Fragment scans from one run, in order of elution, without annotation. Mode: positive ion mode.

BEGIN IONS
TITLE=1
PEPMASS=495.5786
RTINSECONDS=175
110.072 21
145.062 18
155.080 19
173.055 18
270.150 21
431.210 21
442.235 24
480.765 15
489.578 16
495.579 100
END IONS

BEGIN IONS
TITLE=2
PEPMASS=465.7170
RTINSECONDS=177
127.087 11
155.081 29
189.087 60
197.126 10
217.115 9
229.157 8
243.134 13
314.169 9
390.169 15
465.717 100
END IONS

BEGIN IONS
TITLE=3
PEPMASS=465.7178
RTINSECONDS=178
127.087 21
155.080 11
189.087 55
229.154 20
388.670 9
408.184 7
432.744 6
447.198 8
455.712 6
465.716 100
END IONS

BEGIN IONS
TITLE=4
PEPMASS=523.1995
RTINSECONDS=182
110.071 45
152.028 32
155.084 54
171.074 34
247.088 33
279.133 79
367.192 31
394.158 69
396.666 34
523.199 100
END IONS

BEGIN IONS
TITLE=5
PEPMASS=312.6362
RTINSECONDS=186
120.082 100
129.103 57
130.048 38
221.094 45
235.110 52
240.132 61
244.128 41
261.120 46
270.128 52
284.126 61
END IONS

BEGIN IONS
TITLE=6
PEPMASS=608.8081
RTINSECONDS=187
155.082 75
171.078 66
186.089 100
217.118 51
244.165 57
252.133 50
286.136 44
495.254 42
607.298 84
608.811 95
END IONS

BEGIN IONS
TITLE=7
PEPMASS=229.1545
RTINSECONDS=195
145.932 24
154.065 38
162.063 15
164.035 17
181.076 100
199.087 44
200.092 28
209.071 25
227.080 60
229.157 24
END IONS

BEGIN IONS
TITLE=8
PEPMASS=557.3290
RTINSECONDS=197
171.076 20
171.150 43
189.087 41
199.144 54
256.165 42
341.254 33
359.190 10
369.250 100
370.254 26
557.329 75
END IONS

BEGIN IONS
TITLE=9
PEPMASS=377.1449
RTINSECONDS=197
103.054 19
115.088 15
216.075 20
243.088 52
244.166 21
251.111 14
308.131 20
315.140 16
334.114 16
377.144 100
END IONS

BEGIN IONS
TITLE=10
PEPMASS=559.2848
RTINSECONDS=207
155.079 65
171.076 37
245.113 50
284.126 47
301.154 37
401.203 47
455.223 88
493.236 49
522.274 39
559.284 100
END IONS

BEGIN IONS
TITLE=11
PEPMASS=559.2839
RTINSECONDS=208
155.081 39
245.112 36
284.121 59
301.153 32
455.221 38
456.228 34
471.217 60
521.769 37
557.293 35
559.285 100
END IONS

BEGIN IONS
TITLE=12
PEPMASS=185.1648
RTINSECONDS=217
101.968 17
104.022 16
124.039 15
132.035 16
151.044 15
160.052 100
161.070 15
162.051 16
166.990 15
169.060 36
END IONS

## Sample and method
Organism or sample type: Streptococcus gordonii
MS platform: maXis
Sample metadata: material: biofilm extract
Study: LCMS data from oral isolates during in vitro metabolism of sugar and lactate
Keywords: oral bacteria
Repository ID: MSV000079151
